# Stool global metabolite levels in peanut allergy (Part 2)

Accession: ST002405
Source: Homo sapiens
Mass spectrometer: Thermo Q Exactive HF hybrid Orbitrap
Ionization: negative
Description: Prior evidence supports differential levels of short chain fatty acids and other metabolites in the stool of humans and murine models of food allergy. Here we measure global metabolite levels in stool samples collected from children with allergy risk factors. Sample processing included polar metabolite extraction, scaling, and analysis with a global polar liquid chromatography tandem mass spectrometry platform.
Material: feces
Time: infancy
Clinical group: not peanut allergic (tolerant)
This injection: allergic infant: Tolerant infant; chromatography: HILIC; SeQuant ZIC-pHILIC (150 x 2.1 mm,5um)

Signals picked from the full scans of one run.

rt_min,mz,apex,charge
6.59,113.0345,6.6e4,-
6.59,185.6030,5.7e4,-
6.59,149.0581,5.4e4,-
6.59,167.0341,5.0e4,-
6.59,79.9557,4.9e4,-
6.59,379.1720,4.6e4,-
6.59,353.1041,4.1e4,-
6.61,166.0558,2.9e5,-
6.61,84.9500,2.4e5,-
6.61,210.1256,1.9e5,-
6.61,93.0336,1.7e5,-
6.61,145.0501,1.6e5,-
6.61,188.1114,6.8e4,-
6.61,431.2220,6.7e4,-
6.61,311.0468,6.5e4,-
6.61,133.0575,6.0e4,-
6.61,133.0771,5.0e4,-
6.61,162.0660,4.3e4,-
6.61,282.5585,4.2e4,-
6.64,193.5820,2.6e5,-
6.64,309.0493,2.1e5,-
6.64,179.5579,7.1e4,-
6.64,187.9991,7.1e4,-
6.64,115.0390,4.6e4,-
6.66,225.0255,2.6e5,-
6.66,188.0739,1.7e5,-
6.66,88.0395,1.6e5,-
6.66,363.1082,1.2e5,-
6.66,93.0001,1.1e5,-
6.66,127.0506,1.1e5,-
6.66,176.0572,1.0e5,-
6.66,136.0809,8.6e4,-
6.66,281.2486,8.0e4,-
6.66,206.1230,6.3e4,-
6.66,560.2652,6.3e4,-
6.66,287.1500,6.0e4,-
6.66,303.0616,5.9e4,-
6.66,198.0404,5.7e4,-
6.66,190.0175,5.2e4,-
6.66,80.9639,4.8e4,-
6.66,72.9922,4.7e4,-
6.66,102.0550,4.5e4,-
6.66,262.0956,4.3e4,-
6.68,250.1042,3.2e5,-
6.68,147.0656,2.9e5,-
6.68,157.0613,2.5e5,-
6.68,203.0319,2.4e5,-
6.68,142.0503,2.1e5,-
6.68,251.0783,1.9e5,-
6.68,145.0500,1.9e5,-
6.68,144.5580,1.4e5,-
6.68,167.0168,1.2e5,-
6.68,127.0502,1.1e5,-
6.68,422.1947,9.4e4,-
6.68,190.0712,9.3e4,-
6.68,310.0966,9.2e4,-
6.68,185.1288,9.0e4,-
6.68,134.0365,8.8e4,-
6.68,421.2603,8.4e4,-
6.68,233.1040,8.1e4,-
6.68,153.0566,6.7e4,-
6.68,143.0342,6.6e4,-
6.68,79.9559,6.0e4,-
6.68,116.0709,5.9e4,-
6.68,371.1131,5.8e4,-
6.71,169.0613,3.1e5,-
6.71,327.1389,2.4e5,-
6.71,238.0717,1.4e5,-
6.71,166.0569,1.3e5,-
6.71,93.0004,8.7e4,-
6.71,114.0551,7.1e4,-
6.71,470.1263,6.9e4,-
6.71,785.3075,6.4e4,-
6.71,133.0217,5.5e4,-
6.71,131.0706,5.1e4,-
6.71,215.0554,5.0e4,-
6.71,147.0293,4.7e4,-
6.73,437.1662,3.2e5,2
6.73,165.9784,3.0e5,-
6.73,225.0267,2.9e5,-
6.73,191.0191,2.4e5,-
6.73,166.0536,2.4e5,-
6.73,175.0243,2.3e5,-
6.73,493.1607,2.0e5,1
6.73,115.0752,1.4e5,-
6.73,180.4732,1.1e5,-
6.73,181.6298,1.1e5,-
6.73,144.0297,7.3e4,-
6.73,74.9896,7.0e4,-
6.73,277.0828,6.8e4,-
6.73,176.0576,6.7e4,-
6.73,158.0818,6.7e4,-
6.73,167.0345,6.5e4,-
6.73,261.1094,6.4e4,-
6.73,91.0388,6.2e4,-
6.73,229.1555,5.5e4,-
6.73,318.0669,5.5e4,-
6.73,535.1095,4.8e4,-
6.73,129.0913,4.5e4,-
6.73,110.0236,4.4e4,-
6.73,192.0694,4.1e4,-
6.73,171.0658,4.1e4,-
6.76,213.0513,1.5e5,-
6.76,141.0551,1.2e5,-
6.76,106.0399,9.6e4,-
6.76,117.0549,8.3e4,-
6.76,253.1304,7.7e4,-
6.76,160.0397,6.3e4,-
6.76,134.0366,6.3e4,-
6.76,133.0862,5.4e4,-
6.76,304.1053,5.0e4,-
6.76,96.9763,5.0e4,-
6.76,196.0610,4.7e4,-
6.76,127.0393,4.7e4,-
6.76,224.2885,4.4e4,-
6.76,225.8915,4.3e4,-
6.76,307.1225,4.2e4,-
6.76,255.0798,4.1e4,-
6.78,201.0873,9.6e4,-
6.78,134.0533,6.9e4,-
6.78,552.2313,6.7e4,-
6.78,410.0875,6.6e4,-
6.78,245.1142,5.9e4,-
6.78,268.0940,5.0e4,-
6.78,116.0707,5.0e4,-
6.78,377.1452,4.6e4,-
6.78,173.0450,4.6e4,-
6.78,194.0838,4.5e4,-
6.78,237.1060,4.0e4,-
6.81,196.0280,1.7e5,-
6.81,115.0445,6.7e4,-
6.81,186.0765,6.5e4,-
6.81,113.0348,6.2e4,-
6.81,244.0820,6.1e4,-
6.81,163.0607,5.8e4,-
6.81,122.0240,5.6e4,-
6.81,85.0283,5.5e4,-
6.81,115.0391,5.3e4,-
6.81,251.0342,5.0e4,-
6.81,206.1030,4.6e4,-
6.81,171.5870,4.5e4,-
6.83,206.0488,2.3e5,-
6.83,234.0980,2.3e5,-
6.83,388.1724,1.6e5,-
6.83,292.1400,1.4e5,-
6.83,110.0351,8.7e4,-
6.83,235.1700,7.5e4,-
6.83,226.1272,7.4e4,-
6.83,360.1234,5.3e4,-
6.83,267.0513,4.8e4,-
6.83,131.0706,4.6e4,-
6.86,111.0191,2.2e5,-
6.86,225.0282,1.8e5,-
6.86,151.0467,9.3e4,-
6.86,123.9014,5.7e4,-
6.88,144.5581,6.9e4,-
6.88,114.0551,5.3e4,-
6.88,260.5793,4.7e4,-
6.88,103.9978,4.4e4,-
6.90,225.1502,2.4e5,1
6.90,377.1565,1.9e5,1
6.90,322.1407,9.6e4,-
6.90,243.0622,7.7e4,-
6.90,529.1974,7.1e4,-
6.90,183.0571,5.0e4,-
6.90,213.0879,4.1e4,-
6.90,188.1119,4.1e4,-
6.93,303.1019,3.6e5,-
6.93,145.9911,1.6e5,-
6.93,130.0867,1.1e5,-
6.93,243.0982,7.0e4,-
6.93,95.9791,4.7e4,-
6.93,75.0076,4.1e4,-
6.95,324.0228,2.7e5,1
6.95,121.0573,1.6e5,-
6.95,344.1826,1.4e5,1
6.95,106.0402,9.8e4,-
6.95,185.0925,9.5e4,-
6.95,304.1513,8.7e4,-
6.95,283.0780,6.4e4,-
6.95,237.0989,6.0e4,-
6.95,199.0717,5.7e4,-
6.95,153.0568,5.1e4,-
6.95,137.0792,4.3e4,-
6.95,171.1021,4.1e4,-
6.97,149.9861,8.2e4,-
6.97,162.0767,7.4e4,-
6.97,289.1406,5.3e4,-
6.97,213.0070,4.4e4,-
6.97,91.0387,4.3e4,-
6.97,168.0133,4.1e4,-
6.97,194.5448,4.0e4,-
6.99,241.0828,9.3e4,-
6.99,135.0445,8.9e4,-
6.99,164.0347,8.7e4,-
6.99,143.0706,7.0e4,-
6.99,116.0344,5.0e4,-
6.99,446.1780,5.0e4,-
6.99,96.9764,4.2e4,-
7.02,156.0297,1.3e5,-
